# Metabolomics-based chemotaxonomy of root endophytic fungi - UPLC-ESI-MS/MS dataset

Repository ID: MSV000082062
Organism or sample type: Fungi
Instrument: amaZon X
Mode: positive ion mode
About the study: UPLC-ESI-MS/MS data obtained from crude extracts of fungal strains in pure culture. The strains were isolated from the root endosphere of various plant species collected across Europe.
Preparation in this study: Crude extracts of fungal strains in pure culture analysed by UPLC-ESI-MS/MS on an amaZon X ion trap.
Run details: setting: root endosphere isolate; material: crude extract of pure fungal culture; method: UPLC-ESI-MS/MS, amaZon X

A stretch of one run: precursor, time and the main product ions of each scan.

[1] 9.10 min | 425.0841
211.093:8 231.119:15 265.154:18 279.156:10 283.167:22 285.158:11 293.120:9 299.187:12 301.094:14 325.179:12 335.145:19 337.163:16 349.133:8 353.172:16 377.266:12 387.193:16 389.204:13 395.266:12 405.218:100 406.160:20 407.207:92 408.176:19

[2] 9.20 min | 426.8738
175.152:8 193.171:6 211.130:6 245.107:16 263.151:13 267.082:10 269.090:21 270.171:5 285.145:5 307.231:8 321.207:6 325.221:6 337.125:6 339.068:6 367.215:8 389.230:6 391.261:31 392.265:8 407.246:29 408.263:7 409.262:100 410.253:20

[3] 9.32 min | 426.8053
211.171:16 229.131:7 245.072:7 267.112:9 269.124:27 270.148:8 283.099:16 285.135:10 297.067:12 301.124:7 319.173:11 327.188:7 337.117:7 349.272:9 389.203:28 390.144:6 391.206:9 396.292:13 407.238:100 408.235:26 409.250:42 410.257:6

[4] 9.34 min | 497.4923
240.082:13 275.119:5 337.118:5 341.109:4 371.153:100 372.171:16 385.079:5 387.135:5 411.151:6 412.115:5 419.168:6 433.202:4 435.211:7 437.147:17 441.122:4 455.175:7 461.211:14 463.220:5 478.264:17 479.188:37 480.165:17 481.165:26

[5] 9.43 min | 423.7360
175.161:15 211.126:18 217.125:15 267.137:16 269.203:17 279.124:12 281.110:16 283.123:21 293.119:16 299.127:27 319.123:11 323.193:13 325.120:16 335.121:25 339.105:17 347.151:11 353.131:31 365.187:15 404.197:12 405.213:100 406.212:28 407.254:56

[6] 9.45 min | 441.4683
229.119:6 230.095:9 279.128:5 281.169:6 283.130:8 299.208:8 335.109:5 341.185:5 404.267:4 405.227:17 406.234:7 422.199:29 423.232:100 424.224:24 425.248:13

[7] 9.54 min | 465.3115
239.025:10 259.233:8 274.166:7 289.158:6 311.085:7 321.131:7 339.058:10 346.225:7 363.227:10 364.238:8 368.242:10 403.191:18 405.200:12 412.297:7 417.240:8 419.233:9 429.247:8 445.179:16 446.220:9 447.256:100 448.256:40 449.230:10

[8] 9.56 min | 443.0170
191.114:10 215.175:6 227.110:7 261.129:32 265.114:5 281.151:5 283.162:6 285.129:100 286.169:16 311.153:9 325.193:5 329.148:5 337.182:13 349.185:6 355.182:7 389.223:10 407.249:44 408.233:14 423.237:18 424.202:6 425.214:76 426.241:12

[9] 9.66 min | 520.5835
184.035:100 184.997:5 502.281:85 503.333:23

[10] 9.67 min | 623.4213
351.020:4 369.095:39 370.085:8 405.175:7 423.134:100 424.170:18 441.182:9 477.219:40 478.168:7 495.161:42 496.197:13 551.137:75 552.207:22 553.187:4 569.150:70 570.139:18

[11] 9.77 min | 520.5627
184.048:68 185.035:4 502.251:100 503.263:39 504.251:10

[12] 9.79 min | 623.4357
353.147:12 369.143:74 410.201:14 423.155:89 441.149:26 443.226:13 462.204:14 477.168:60 483.261:16 495.146:43 496.215:12 525.241:16 551.127:100 552.129:14 565.049:17 569.124:53 577.290:11 586.207:14 603.985:15 605.074:18 606.262:13 607.144:22
